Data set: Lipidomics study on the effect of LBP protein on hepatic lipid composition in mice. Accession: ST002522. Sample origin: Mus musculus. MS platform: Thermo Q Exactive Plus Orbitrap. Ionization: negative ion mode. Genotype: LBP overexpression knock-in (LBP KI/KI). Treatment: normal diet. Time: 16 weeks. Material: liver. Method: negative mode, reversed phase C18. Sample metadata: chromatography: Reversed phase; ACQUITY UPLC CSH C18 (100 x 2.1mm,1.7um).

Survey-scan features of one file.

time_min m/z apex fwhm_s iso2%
16.75 253.179 4.1e4 59 -
16.77 229.872 1.4e5 149 -
16.77 230.047 6.9e4 12 -
16.77 362.734 5.9e4 15 -
16.77 292.771 5.2e4 14 -
16.77 270.799 4.0e4 52 -
16.80 361.161 1.7e5 8 -
16.80 344.133 9.6e4 45 -
16.80 221.153 9.6e4 11 -
16.80 247.808 4.5e4 26 -
16.80 496.751 4.1e4 53 -
16.80 268.005 3.8e4 116 -
16.87 442.891 2.6e5 14 -
16.87 503.878 1.1e5 77 -
16.87 1098.919 5.0e4 8 -
16.87 572.849 4.0e4 10 -
16.89 588.895 1.5e5 14 -
16.89 366.872 5.2e4 12 -
16.89 330.865 4.8e4 10 -
16.89 433.834 4.4e4 8 -
16.89 230.898 4.3e4 19 -
16.91 520.907 2.7e5 14 -
16.91 578.866 1.0e5 14 -
16.91 458.865 5.3e4 10 -
16.91 283.226 4.0e4 47 -
16.93 500.824 1.2e5 22 -
16.93 512.875 5.9e4 29 -
16.93 436.892 4.0e4 60 -
16.93 666.837 4.0e4 10 -
16.93 534.826 3.8e4 8 -
16.96 443.862 9.7e4 14 -
16.96 520.833 5.2e4 11 -
16.96 588.822 4.7e4 11 -
16.98 510.878 1.8e5 16 -
16.98 432.862 9.4e4 12 -
16.98 364.875 9.1e4 17 -
16.98 500.849 8.3e4 30 -
16.98 398.852 7.7e4 15 -
16.98 215.064 5.9e4 25 -
16.98 568.837 5.5e4 11 -
16.98 388.824 5.4e4 17 -
16.98 323.907 4.4e4 10 -
16.98 265.949 4.3e4 46 -
16.98 231.122 4.2e4 79 -
16.98 552.116 4.0e4 12 -
16.98 324.252 4.0e4 63 -
17.00 252.776 1.3e5 14 -
17.00 298.853 7.3e4 11 -
17.00 452.846 7.2e4 18 -
17.00 502.847 5.7e4 12 -
17.00 571.866 5.3e4 11 -
17.00 381.823 4.4e4 11 -
17.03 879.659 4.7e4 59 -
17.03 392.853 4.4e4 150 -
17.03 281.210 4.1e4 42 -
17.05 214.998 1.6e5 175 -
17.05 362.734 1.0e5 8 -
17.05 225.958 7.2e4 128 -
17.05 275.878 6.7e4 75 -
17.05 429.148 6.1e4 23 -
17.07 377.270 1.7e5 301 -
17.07 361.161 1.4e5 7 -
17.07 236.104 1.2e5 16 -
17.07 299.958 6.7e4 104 -
17.07 214.951 6.3e4 67 -
17.07 209.925 4.5e4 40 -
17.07 282.250 4.4e4 61 -
17.09 239.901 2.2e5 112 -
17.09 243.195 5.9e4 331 -
17.09 214.989 4.9e4 21 -
17.09 253.143 4.8e4 79 -
17.09 248.055 3.9e4 102 -
17.12 214.143 5.2e4 303 -
17.14 877.658 1.2e5 51 -
17.14 514.890 9.9e4 29 -
17.14 582.877 5.3e4 38 -
17.14 536.880 4.8e4 42 -
17.14 475.883 4.2e4 21 -
17.14 209.080 4.2e4 55 -
17.16 502.847 6.6e4 10 -
17.16 511.850 5.5e4 59 -
17.16 959.566 3.9e4 7 -
17.18 578.866 1.0e5 14 -
17.18 375.875 1.0e5 65 -
17.18 215.024 6.1e4 72 -
17.18 472.333 5.7e4 12 -
17.18 466.839 5.5e4 68 -
17.18 636.824 4.7e4 23 -
17.18 520.833 4.4e4 38 -
17.18 232.913 3.9e4 44 -
17.21 442.891 2.1e5 45 -
17.21 520.907 2.1e5 41 -
17.21 434.859 6.5e4 27 -
17.21 598.850 5.5e4 8 -
17.21 459.881 4.4e4 46 -
17.23 646.853 5.9e4 21 -
17.23 323.907 5.3e4 42 -
17.23 456.810 4.2e4 53 -
17.23 570.834 4.0e4 41 -
17.23 526.851 3.9e4 10 -
17.25 568.837 6.3e4 39 -
17.25 256.861 4.4e4 113 -
17.28 432.862 9.7e4 53 -
17.28 379.707 9.6e4 10 -
17.28 562.146 6.2e4 71 -
17.28 215.067 5.4e4 53 -
17.28 253.808 5.3e4 43 -
17.28 575.860 5.0e4 60 -
17.28 284.193 4.3e4 70 -
17.28 379.080 3.9e4 70 -
17.30 500.823 1.2e5 8 -
17.32 375.711 2.3e5 12 -
17.32 377.708 1.3e5 12 -
17.32 283.776 6.3e4 14 -
17.32 309.169 6.1e4 152 -
17.32 256.234 4.2e4 38 -
17.32 292.771 3.9e4 33 -
17.34 260.770 3.4e5 201 -
17.34 216.005 1.6e5 30 -
17.34 358.698 1.3e5 10 -
17.34 285.773 8.7e4 8 -
17.34 231.869 7.4e4 83 -
17.37 378.273 4.9e4 178 -
17.37 214.988 4.7e4 60 -
17.37 433.834 4.2e4 56 -
17.39 598.850 4.6e4 10 -
17.41 561.837 4.1e4 23 -
17.41 225.148 3.9e4 177 -
17.44 364.875 8.0e4 74 -
17.44 469.910 5.2e4 38 -
17.44 588.821 4.7e4 21 -
17.44 215.027 4.5e4 42 -
17.44 313.878 4.0e4 8 -
17.46 330.865 5.5e4 46 -
17.46 391.894 4.0e4 60 -
17.50 1001.612 5.1e4 11 -
17.50 572.175 4.2e4 52 -
17.50 490.821 3.8e4 60 -
17.53 919.705 1.5e5 25 31
17.53 329.231 6.2e4 60 -
17.55 215.064 5.9e4 18 -
17.55 405.265 4.2e4 98 -
17.55 484.831 4.0e4 59 -
17.59 1092.299 5.6e4 39 -
17.59 263.768 4.1e4 30 -
17.62 317.829 7.5e4 72 -
17.66 988.788 5.3e4 18 -
17.66 827.386 4.7e4 95 -
17.71 228.901 5.3e4 84 -
17.75 214.949 5.4e4 37 -
17.75 267.846 5.4e4 155 -
17.75 215.024 4.5e4 9 -
17.75 1094.297 3.9e4 38 -
17.77 265.849 8.4e4 75 -
17.80 987.785 5.7e4 48 -
17.80 369.904 4.1e4 19 -
17.82 341.267 6.6e4 192 -
17.84 398.852 8.0e4 54 -
17.84 315.831 7.9e4 82 -
17.87 216.005 1.4e5 14 -
17.91 266.762 9.5e4 76 -
17.93 281.174 5.3e4 199 -
17.93 364.940 4.4e4 84 -
17.96 404.894 4.2e4 95 -
18.00 292.043 4.1e4 35 -
18.02 245.101 4.1e4 41 -
18.02 253.106 4.0e4 197 -
18.09 251.981 4.0e4 128 -
18.12 311.184 4.2e4 26 -
18.16 554.113 7.3e4 79 -
18.18 1101.870 4.5e4 38 -
18.18 214.949 4.1e4 10 -
18.21 221.840 2.1e5 165 -
18.21 215.067 5.2e4 62 -
18.21 303.911 4.0e4 131 -
18.30 241.179 5.6e4 163 -
18.30 227.163 4.4e4 210 -
18.30 415.107 4.1e4 19 -
18.30 405.265 4.1e4 30 -
18.30 369.904 4.0e4 34 -
18.30 346.708 4.0e4 40 -
18.32 344.711 1.4e5 106 -
18.34 223.837 4.6e4 92 -
18.34 1090.301 3.8e4 58 -
18.37 259.814 9.9e4 75 -
18.39 219.843 2.9e5 140 -
18.39 473.612 1.8e5 10 -
18.39 204.939 1.4e5 238 -
18.41 552.117 8.6e4 104 -
18.41 420.838 7.8e4 68 -
18.41 299.873 6.3e4 92 -
18.43 216.005 1.5e5 38 -
18.43 459.079 5.1e4 99 -
18.43 427.860 4.2e4 95 -
18.45 342.005 4.5e4 42 -
18.48 350.123 1.4e5 183 -
18.48 203.091 3.9e4 131 -
18.50 408.887 4.0e4 53 -
18.57 252.776 2.7e5 151 -
18.57 460.327 8.8e4 177 -
